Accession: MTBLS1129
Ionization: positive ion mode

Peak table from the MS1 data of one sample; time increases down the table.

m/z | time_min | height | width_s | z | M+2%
185.114 | 8.65 | 6.3e3 | 50 | - | -
234.040 | 8.66 | 2.2e4 | 150 | 1 | -
459.303 | 8.66 | 7.9e3 | 4 | - | -
809.577 | 8.67 | 9.9e3 | 2 | - | -
459.298 | 8.67 | 7.4e3 | 3 | 1 | -
504.359 | 8.67 | 4.4e3 | 3 | 1 | -
220.023 | 8.68 | 5.9e3 | 10 | - | -
248.055 | 8.68 | 4.7e3 | 53 | - | -
550.627 | 8.69 | 6.7e3 | 5 | 1 | -
220.026 | 8.76 | 5.8e3 | 7 | 1 | -
166.104 | 8.77 | 6.4e3 | 8 | - | -
754.533 | 8.79 | 4.0e3 | 37 | 1 | -
312.325 | 8.84 | 1.1e4 | 4 | 1 | 4
229.139 | 8.84 | 7.5e3 | 3 | - | -
441.295 | 8.86 | 5.4e3 | 7 | - | -
220.023 | 8.88 | 5.4e3 | 6 | - | -
166.105 | 8.89 | 6.5e3 | 26 | - | -
520.507 | 8.91 | 6.6e3 | 8 | - | -
359.241 | 8.91 | 4.0e3 | 8 | - | -
217.104 | 8.97 | 6.6e3 | 2 | - | -
229.142 | 8.98 | 6.1e3 | 3 | - | -
393.217 | 9.00 | 8.1e3 | 2 | - | -
310.311 | 9.00 | 7.0e3 | 2 | - | -
280.095 | 9.00 | 5.5e3 | 3 | - | -
220.023 | 9.01 | 5.4e3 | 6 | - | -
808.578 | 9.02 | 5.4e3 | 15 | - | -
806.570 | 9.02 | 4.7e3 | 2 | 1 | -
220.026 | 9.06 | 5.0e3 | 4 | - | -
149.931 | 9.08 | 1.7e4 | 72 | - | -
147.931 | 9.09 | 1.8e4 | 65 | - | -
217.107 | 9.11 | 6.5e3 | 2 | - | -
780.548 | 9.12 | 1.1e4 | 41 | - | -
781.552 | 9.18 | 4.9e3 | 43 | - | -
359.243 | 9.48 | 4.0e3 | 4 | - | -
284.297 | 9.50 | 2.1e4 | 2 | - | -
312.328 | 9.50 | 1.1e4 | 2 | - | -
310.312 | 9.50 | 8.8e3 | 1 | - | -
141.000 | 9.50 | 8.1e3 | 1 | - | -
167.993 | 9.50 | 6.5e3 | 2 | - | -
212.073 | 9.50 | 4.9e3 | 2 | - | -
318.929 | 9.50 | 4.2e3 | 2 | - | -
100.111 | 9.50 | 4.2e3 | 3 | - | -
359.238 | 9.51 | 5.2e3 | 3 | - | -
236.070 | 9.51 | 4.9e3 | 8 | - | -
217.104 | 9.52 | 9.3e3 | 29 | - | -
359.241 | 9.59 | 4.5e3 | 12 | - | -
229.142 | 9.65 | 7.4e3 | 2 | - | -
166.105 | 9.65 | 7.2e3 | 31 | - | -
532.381 | 9.65 | 5.9e3 | 3 | - | -
761.580 | 9.70 | 4.2e3 | 4 | - | -
236.070 | 9.77 | 4.9e3 | 6 | - | -
166.107 | 9.78 | 6.6e3 | 2 | - | -
532.387 | 9.91 | 5.9e3 | 4 | - | -
236.070 | 9.92 | 4.5e3 | 4 | - | -
532.384 | 9.94 | 6.5e3 | 20 | - | -
236.070 | 9.98 | 4.7e3 | 3 | - | -
209.203 | 10.00 | 2.4e4 | 2 | - | -
310.312 | 10.00 | 8.4e3 | 2 | - | -
141.000 | 10.00 | 7.8e3 | 2 | - | -
280.097 | 10.00 | 6.7e3 | 2 | - | -
167.991 | 10.00 | 5.6e3 | 2 | - | -
212.073 | 10.00 | 4.5e3 | 1 | - | -
581.363 | 10.01 | 6.1e3 | 75 | - | -
149.081 | 10.01 | 5.3e3 | 116 | - | -
123.091 | 10.01 | 1.4e4 | 146 | - | -
220.023 | 10.01 | 5.8e3 | 74 | - | -
359.244 | 10.03 | 5.5e3 | 4 | - | -
165.112 | 10.03 | 4.1e3 | 61 | - | -
229.142 | 10.05 | 8.3e3 | 2 | - | -
236.070 | 10.10 | 5.6e3 | 6 | - | -
236.073 | 10.16 | 6.1e3 | 5 | - | -
236.070 | 10.18 | 5.3e3 | 4 | - | -
620.435 | 10.19 | 4.2e3 | 71 | - | -
229.139 | 10.20 | 9.2e3 | 84 | - | -
808.579 | 10.20 | 6.7e3 | 62 | - | -
430.377 | 10.21 | 1.5e4 | 5 | 1 | 5
429.372 | 10.21 | 2.3e4 | 4 | - | -
236.073 | 10.27 | 5.3e3 | 3 | - | -
220.026 | 10.38 | 4.6e3 | 3 | - | -
236.070 | 10.39 | 6.8e3 | 10 | - | -
220.023 | 10.48 | 5.1e3 | 10 | - | -
137.107 | 10.49 | 4.5e3 | 104 | - | -
164.116 | 10.49 | 4.1e3 | 15 | - | -
284.297 | 10.50 | 2.1e4 | 2 | - | -
141.000 | 10.50 | 1.0e4 | 2 | - | -
310.311 | 10.50 | 9.8e3 | 2 | - | -
312.327 | 10.50 | 9.8e3 | 2 | - | -
167.993 | 10.50 | 7.4e3 | 1 | - | -
111.091 | 10.51 | 2.1e4 | 4 | 1 | -
138.102 | 10.51 | 1.1e4 | 15 | - | -
274.273 | 10.51 | 4.4e3 | 6 | 1 | -
150.102 | 10.51 | 8.6e3 | 10 | - | -
109.075 | 10.51 | 7.2e3 | 146 | - | -
97.076 | 10.53 | 1.1e4 | 4 | - | -
279.092 | 10.56 | 1.1e4 | 16 | - | -
185.114 | 10.56 | 1.0e4 | 40 | - | -
218.151 | 10.57 | 5.7e3 | 3 | - | -
488.357 | 10.57 | 5.3e3 | 6 | - | -
437.191 | 10.57 | 4.5e3 | 4 | 1 | -
361.234 | 10.58 | 1.9e4 | 3 | - | -
532.383 | 10.58 | 9.6e3 | 7 | 1 | -
301.075 | 10.58 | 6.8e3 | 3 | - | -
425.213 | 10.58 | 5.1e3 | 3 | - | -
204.122 | 10.58 | 4.6e3 | 6 | - | -
316.930 | 10.58 | 4.4e3 | 2 | - | -
441.298 | 10.58 | 4.1e3 | 3 | - | -
669.417 | 10.58 | 2.5e4 | 2 | 1 | -
359.240 | 10.58 | 1.8e4 | 3 | - | -
217.104 | 10.58 | 1.8e4 | 6 | - | -
121.966 | 10.58 | 1.6e4 | 2 | - | -
236.070 | 10.58 | 1.5e4 | 4 | - | -
229.142 | 10.58 | 1.4e4 | 2 | - | -
149.931 | 10.58 | 1.2e4 | 2 | - | -
713.441 | 10.58 | 1.0e4 | 2 | 1 | -
123.963 | 10.58 | 7.5e3 | 2 | - | -
326.875 | 10.58 | 6.4e3 | 3 | 1 | -
100.111 | 10.58 | 5.8e3 | 8 | - | -
447.903 | 10.58 | 5.1e3 | 2 | - | -
191.130 | 10.58 | 5.1e3 | 2 | - | -
177.115 | 10.58 | 4.3e3 | 5 | - | -
62.931 | 10.58 | 4.2e3 | 2 | - | -
190.107 | 10.58 | 4.0e3 | 15 | - | -
148.086 | 10.59 | 1.3e4 | 3 | - | -
576.410 | 10.59 | 9.3e3 | 4 | - | -
189.113 | 10.59 | 8.2e3 | 7 | - | -
879.735 | 10.59 | 6.6e3 | 2 | - | -
162.102 | 10.59 | 5.5e3 | 10 | - | -
207.124 | 10.59 | 5.4e3 | 2 | - | -
254.138 | 10.59 | 4.6e3 | 3 | - | -
309.089 | 10.59 | 1.4e4 | 1 | - | -
524.272 | 10.59 | 1.1e4 | 1 | - | -
311.087 | 10.59 | 6.6e3 | 1 | - | -
818.596 | 10.60 | 2.2e4 | 2 | 1 | 40
764.547 | 10.60 | 2.1e4 | 2 | 1 | -
816.579 | 10.60 | 1.6e4 | 1 | - | -
749.514 | 10.60 | 1.5e4 | 2 | - | -
721.473 | 10.60 | 1.2e4 | 2 | - | -
432.165 | 10.60 | 1.1e4 | 1 | - | -
666.480 | 10.60 | 9.8e3 | 1 | - | -
884.601 | 10.60 | 9.2e3 | 2 | - | -
802.518 | 10.60 | 5.5e3 | 2 | - | -
779.052 | 10.60 | 2.3e4 | 2 | - | -
494.808 | 10.60 | 2.0e4 | 1 | - | -
842.519 | 10.60 | 1.9e4 | 2 | 1 | -
257.939 | 10.60 | 1.5e4 | 2 | - | -
785.070 | 10.60 | 1.4e4 | 1 | - | -
772.059 | 10.60 | 1.3e4 | 2 | - | -
830.562 | 10.60 | 1.3e4 | 2 | - | -
837.609 | 10.60 | 1.3e4 | 2 | - | -
806.084 | 10.60 | 1.2e4 | 2 | 1 | -
786.068 | 10.60 | 1.1e4 | 1 | - | -
828.538 | 10.60 | 1.0e4 | 3 | - | -
611.538 | 10.60 | 9.2e3 | 2 | - | -
805.078 | 10.60 | 9.2e3 | 2 | - | -
825.533 | 10.60 | 8.4e3 | 3 | - | -
781.061 | 10.60 | 7.2e3 | 1 | - | -
868.535 | 10.60 | 6.9e3 | 3 | - | -
739.459 | 10.60 | 5.5e3 | 2 | - | -
577.518 | 10.61 | 2.5e4 | 3 | 1 | -
403.755 | 10.61 | 2.5e4 | 2 | - | -
405.788 | 10.61 | 2.5e4 | 2 | 2 | -
815.692 | 10.61 | 2.5e4 | 1 | - | -
404.786 | 10.61 | 2.2e4 | 2 | 2 | -
477.755 | 10.61 | 2.2e4 | 2 | - | -
720.580 | 10.61 | 2.1e4 | 2 | 1 | -
424.777 | 10.61 | 2.0e4 | 2 | - | -
425.310 | 10.61 | 1.9e4 | 2 | - | -
408.768 | 10.61 | 1.9e4 | 3 | 2 | -
800.631 | 10.61 | 1.7e4 | 1 | - | -
364.256 | 10.61 | 1.6e4 | 2 | - | -
689.559 | 10.61 | 1.6e4 | 2 | 1 | -
736.586 | 10.61 | 1.5e4 | 2 | - | -
731.598 | 10.61 | 1.5e4 | 2 | - | -
339.218 | 10.61 | 1.5e4 | 2 | - | -
336.219 | 10.61 | 1.5e4 | 2 | - | -
717.585 | 10.61 | 1.3e4 | 2 | - | -
476.312 | 10.61 | 1.3e4 | 2 | - | -
575.503 | 10.61 | 1.3e4 | 3 | - | -
361.272 | 10.61 | 1.2e4 | 2 | - | -
743.589 | 10.61 | 1.2e4 | 2 | - | -
390.768 | 10.61 | 1.2e4 | 3 | - | -
380.266 | 10.61 | 1.2e4 | 2 | - | -
369.740 | 10.61 | 1.2e4 | 2 | 2 | -
860.614 | 10.61 | 1.1e4 | 2 | 1 | -
331.844 | 10.61 | 1.1e4 | 2 | - | -
822.640 | 10.61 | 1.1e4 | 2 | - | -
417.799 | 10.61 | 1.1e4 | 2 | - | -
346.256 | 10.61 | 1.1e4 | 2 | - | -
394.749 | 10.61 | 1.1e4 | 3 | - | -
385.278 | 10.61 | 1.0e4 | 2 | - | -
766.050 | 10.61 | 1.0e4 | 1 | - | -
738.528 | 10.61 | 9.9e3 | 2 | - | -
223.990 | 10.61 | 9.8e3 | 6 | - | -
360.845 | 10.61 | 9.3e3 | 2 | - | -
383.785 | 10.61 | 9.1e3 | 1 | - | -
461.805 | 10.61 | 9.0e3 | 2 | - | -
820.612 | 10.61 | 8.9e3 | 3 | - | -
382.748 | 10.61 | 8.8e3 | 2 | - | -
716.516 | 10.61 | 8.7e3 | 2 | - | -
387.774 | 10.61 | 8.7e3 | 2 | - | -
427.324 | 10.61 | 8.6e3 | 1 | - | -
401.272 | 10.61 | 8.4e3 | 2 | - | -
823.525 | 10.61 | 8.1e3 | 2 | - | -
729.584 | 10.61 | 7.9e3 | 2 | - | -
229.893 | 10.61 | 7.1e3 | 2 | - | -
450.732 | 10.61 | 7.1e3 | 1 | - | -
526.292 | 10.61 | 5.6e3 | 3 | - | -
418.295 | 10.61 | 5.5e3 | 2 | - | -
410.761 | 10.61 | 5.5e3 | 2 | - | -
925.507 | 10.61 | 4.8e3 | 3 | - | -
802.677 | 10.61 | 4.4e3 | 1 | - | -
247.891 | 10.61 | 2.5e4 | 5 | - | -
100.956 | 10.61 | 2.0e4 | 4 | - | -
242.913 | 10.61 | 1.6e4 | 3 | - | -
347.817 | 10.61 | 1.4e4 | 8 | - | -
343.285 | 10.61 | 1.3e4 | 2 | - | -
601.513 | 10.61 | 1.3e4 | 2 | - | -
143.980 | 10.61 | 1.3e4 | 2 | - | -
381.740 | 10.61 | 1.1e4 | 3 | - | -
370.749 | 10.61 | 9.0e3 | 3 | - | -
391.278 | 10.61 | 8.1e3 | 2 | - | -
625.515 | 10.61 | 6.2e3 | 3 | - | -
612.540 | 10.61 | 6.1e3 | 2 | - | -
486.743 | 10.61 | 5.7e3 | 3 | - | -
464.350 | 10.61 | 5.2e3 | 2 | - | -
422.730 | 10.61 | 4.2e3 | 3 | - | -
486.244 | 10.61 | 4.0e3 | 2 | - | -
287.889 | 10.62 | 2.2e4 | 2 | - | -
248.900 | 10.62 | 1.4e4 | 8 | - | -
420.768 | 10.62 | 1.2e4 | 2 | - | -
299.887 | 10.62 | 9.7e3 | 3 | - | -
601.521 | 10.62 | 9.4e3 | 3 | - | -
421.777 | 10.62 | 8.9e3 | 2 | - | -
599.497 | 10.62 | 6.4e3 | 3 | - | -
433.804 | 10.62 | 6.2e3 | 2 | - | -
173.928 | 10.62 | 5.9e3 | 13 | - | -
480.723 | 10.62 | 4.8e3 | 3 | - | -
167.986 | 10.62 | 9.2e3 | 4 | - | -
135.991 | 10.62 | 6.1e3 | 3 | - | -
155.975 | 10.62 | 5.8e3 | 1 | - | -
124.957 | 10.63 | 1.8e4 | 4 | - | -
953.434 | 10.63 | 1.3e4 | 1 | - | -
969.415 | 10.63 | 8.8e3 | 1 | - | -
941.400 | 10.63 | 8.2e3 | 2 | - | -
259.895 | 10.63 | 8.1e3 | 4 | - | -
369.350 | 10.63 | 8.0e3 | 4 | - | -
955.429 | 10.63 | 7.7e3 | 1 | - | -
944.395 | 10.63 | 7.3e3 | 1 | - | -
946.408 | 10.63 | 4.9e3 | 1 | - | -
327.202 | 10.63 | 4.6e3 | 3 | - | -
225.911 | 10.63 | 2.4e4 | 3 | - | -
126.970 | 10.63 | 1.5e4 | 3 | - | -
133.927 | 10.63 | 1.5e4 | 3 | - | -
114.965 | 10.63 | 1.3e4 | 40 | - | -
99.513 | 10.63 | 1.0e4 | 6 | - | -
197.916 | 10.63 | 7.9e3 | 3 | - | -
117.958 | 10.63 | 6.7e3 | 6 | - | -
108.961 | 10.63 | 6.5e3 | 6 | - | -
243.922 | 10.63 | 6.0e3 | 2 | - | -
100.509 | 10.63 | 5.3e3 | 4 | - | -
266.935 | 10.63 | 5.1e3 | 3 | - | -
247.167 | 10.64 | 1.9e4 | 4 | - | -
115.963 | 10.64 | 1.6e4 | 7 | - | -
258.887 | 10.64 | 1.5e4 | 26 | - | -
125.082 | 10.64 | 1.3e4 | 6 | - | -
91.504 | 10.64 | 9.9e3 | 6 | - | -
165.112 | 10.64 | 9.8e3 | 5 | - | -
163.098 | 10.64 | 9.5e3 | 8 | - | -
186.956 | 10.64 | 9.1e3 | 7 | - | -
238.943 | 10.64 | 8.8e3 | 3 | - | -
261.888 | 10.64 | 8.3e3 | 5 | - | -
149.082 | 10.64 | 6.5e3 | 6 | - | -
201.974 | 10.64 | 5.6e3 | 4 | - | -
277.856 | 10.64 | 5.5e3 | 3 | - | -
189.113 | 10.64 | 4.8e3 | 4 | - | -
296.860 | 10.64 | 4.8e3 | 3 | - | -
294.862 | 10.64 | 4.0e3 | 5 | - | -
209.938 | 10.64 | 4.0e3 | 2 | - | -
184.002 | 10.64 | 1.5e4 | 11 | - | -
68.994 | 10.64 | 1.2e4 | 14 | - | -
272.933 | 10.64 | 7.9e3 | 3 | - | -
127.968 | 10.64 | 6.8e3 | 2 | - | -
101.950 | 10.64 | 5.2e3 | 7 | - | -
184.985 | 10.64 | 4.5e3 | 8 | - | -
262.912 | 10.64 | 4.1e3 | 3 | - | -
111.983 | 10.65 | 1.9e4 | 16 | - | -
118.064 | 10.65 | 1.3e4 | 11 | - | -
278.891 | 10.65 | 1.1e4 | 5 | - | -
136.463 | 10.65 | 4.9e3 | 7 | - | -
156.985 | 10.66 | 7.6e3 | 6 | - | -
265.903 | 10.66 | 4.8e3 | 4 | - | -
247.894 | 10.66 | 1.8e4 | 4 | - | -
276.895 | 10.66 | 1.1e4 | 36 | - | -
98.512 | 10.66 | 9.9e3 | 20 | - | -
245.914 | 10.66 | 4.8e3 | 5 | - | -
90.009 | 10.66 | 4.6e3 | 2 | - | -
61.008 | 10.67 | 9.4e3 | 8 | - | -
129.953 | 10.67 | 6.8e3 | 43 | - | -
167.548 | 10.67 | 4.8e3 | 16 | - | -
256.951 | 10.67 | 5.6e3 | 6 | - | -
275.888 | 10.68 | 1.6e4 | 7 | - | -
288.920 | 10.68 | 1.1e4 | 8 | - | -
149.956 | 10.68 | 6.6e3 | 7 | - | -
189.961 | 10.68 | 4.8e3 | 6 | - | -
56.966 | 10.68 | 4.3e3 | 15 | - | -
154.004 | 10.68 | 4.1e3 | 15 | - | -
392.814 | 10.69 | 1.2e4 | 8 | - | -
176.971 | 10.69 | 7.8e3 | 18 | - | -
82.014 | 10.69 | 7.6e3 | 17 | - | -
73.532 | 10.69 | 4.4e3 | 11 | - | -
325.870 | 10.69 | 4.2e3 | 11 | - | -
260.925 | 10.69 | 2.3e4 | 11 | - | -
123.040 | 10.69 | 1.6e4 | 15 | - | -
297.874 | 10.69 | 9.0e3 | 13 | - | -
89.940 | 10.69 | 4.5e3 | 13 | - | -
112.956 | 10.70 | 2.3e4 | 14 | - | -
272.936 | 10.70 | 8.2e3 | 3 | - | -
244.946 | 10.70 | 5.4e3 | 5 | - | -
282.903 | 10.70 | 4.0e3 | 2 | - | -
236.939 | 10.71 | 1.0e4 | 70 | - | -
272.933 | 10.71 | 7.6e3 | 5 | - | -
167.013 | 10.71 | 2.4e4 | 16 | - | -
156.041 | 10.72 | 7.4e3 | 11 | - | -
237.907 | 10.72 | 6.9e3 | 10 | - | -
168.024 | 10.72 | 4.1e3 | 13 | - | -
176.554 | 10.73 | 4.5e3 | 14 | - | -
257.975 | 10.73 | 4.4e3 | 2 | - | -
148.976 | 10.73 | 6.7e3 | 16 | - | -
171.992 | 10.74 | 1.6e4 | 19 | - | -
199.188 | 10.75 | 5.2e3 | 43 | - | -
302.927 | 10.81 | 6.8e3 | 21 | - | -
279.092 | 10.81 | 6.8e3 | 18 | - | -
218.974 | 10.82 | 1.3e4 | 12 | - | -
261.898 | 10.83 | 5.4e3 | 16 | - | -
199.976 | 10.85 | 4.3e3 | 26 | - | -
318.898 | 10.88 | 8.9e3 | 24 | - | -
218.151 | 10.89 | 5.7e3 | 14 | - | -
115.978 | 10.90 | 5.0e3 | 44 | - | -
166.469 | 10.90 | 4.7e3 | 26 | - | -
155.993 | 10.92 | 4.8e3 | 4 | - | -
334.871 | 10.92 | 6.4e3 | 22 | - | -
259.895 | 10.93 | 9.3e3 | 8 | - | -
234.946 | 10.93 | 7.0e3 | 15 | - | -
155.991 | 10.96 | 4.7e3 | 2 | - | -
88.952 | 11.00 | 2.0e4 | 1 | - | -
198.941 | 11.00 | 1.5e4 | 2 | - | -
88.022 | 11.00 | 1.0e4 | 1 | - | -
100.112 | 11.00 | 8.1e3 | 2 | - | -
131.086 | 11.00 | 7.9e3 | 1 | - | -
77.038 | 11.00 | 7.7e3 | 1 | - | -
368.844 | 11.00 | 6.3e3 | 2 | - | -
187.929 | 11.00 | 4.1e3 | 2 | - | -
287.889 | 11.01 | 2.2e4 | 24 | - | -
259.895 | 11.01 | 8.9e3 | 11 | - | -
307.905 | 11.01 | 5.9e3 | 55 | - | -
355.044 | 11.01 | 4.6e3 | 7 | - | -
186.957 | 11.01 | 4.1e3 | 10 | - | -
200.995 | 11.01 | 1.2e4 | 32 | - | -
218.977 | 11.01 | 9.3e3 | 4 | - | -
234.949 | 11.01 | 7.1e3 | 3 | - | -
145.956 | 11.02 | 5.0e3 | 39 | - | -
295.881 | 11.02 | 4.6e3 | 35 | - | -
261.898 | 11.03 | 5.0e3 | 6 | - | -
336.909 | 11.05 | 4.3e3 | 33 | - | -
142.081 | 11.07 | 9.3e3 | 24 | - | -
323.878 | 11.07 | 5.4e3 | 32 | - | -
155.977 | 11.10 | 4.7e3 | 8 | - | -
305.900 | 11.11 | 5.4e3 | 30 | - | -
355.038 | 11.11 | 4.5e3 | 7 | - | -
142.965 | 11.12 | 1.2e4 | 8 | - | -
234.946 | 11.12 | 5.3e3 | 14 | - | -
219.896 | 11.15 | 4.9e3 | 3 | - | -
261.898 | 11.15 | 4.3e3 | 14 | - | -
279.092 | 11.17 | 5.6e3 | 13 | - | -
355.038 | 11.18 | 4.6e3 | 13 | - | -
259.895 | 11.20 | 5.4e3 | 10 | - | -
142.973 | 11.22 | 1.1e4 | 6 | - | -
276.899 | 11.25 | 5.5e3 | 3 | - | -
279.907 | 11.29 | 4.0e3 | 12 | - | -
258.887 | 11.30 | 4.2e3 | 17 | - | -
218.977 | 11.30 | 5.1e3 | 5 | - | -
279.096 | 11.31 | 5.0e3 | 2 | - | -
279.910 | 11.34 | 4.3e3 | 2 | - | -
273.951 | 11.37 | 1.2e4 | 44 | - | -
232.927 | 11.40 | 5.1e3 | 14 | - | -
279.910 | 11.49 | 4.0e3 | 4 | - | -
88.952 | 11.50 | 2.4e4 | 1 | - | -
77.038 | 11.50 | 1.8e4 | 2 | - | -
198.940 | 11.50 | 1.3e4 | 2 | - | -
188.921 | 11.50 | 1.3e4 | 2 | - | -
273.955 | 11.50 | 1.3e4 | 4 | 1 | -
88.022 | 11.50 | 1.1e4 | 2 | - | -
220.875 | 11.50 | 9.8e3 | 1 | - | -
231.906 | 11.50 | 6.9e3 | 8 | - | -
368.845 | 11.50 | 6.1e3 | 3 | - | -
187.928 | 11.50 | 5.2e3 | 2 | - | -
192.940 | 11.50 | 4.2e3 | 1 | - | -
218.977 | 11.53 | 4.5e3 | 5 | - | -
279.092 | 11.56 | 5.4e3 | 11 | - | -
257.975 | 11.59 | 4.8e3 | 6 | - | -
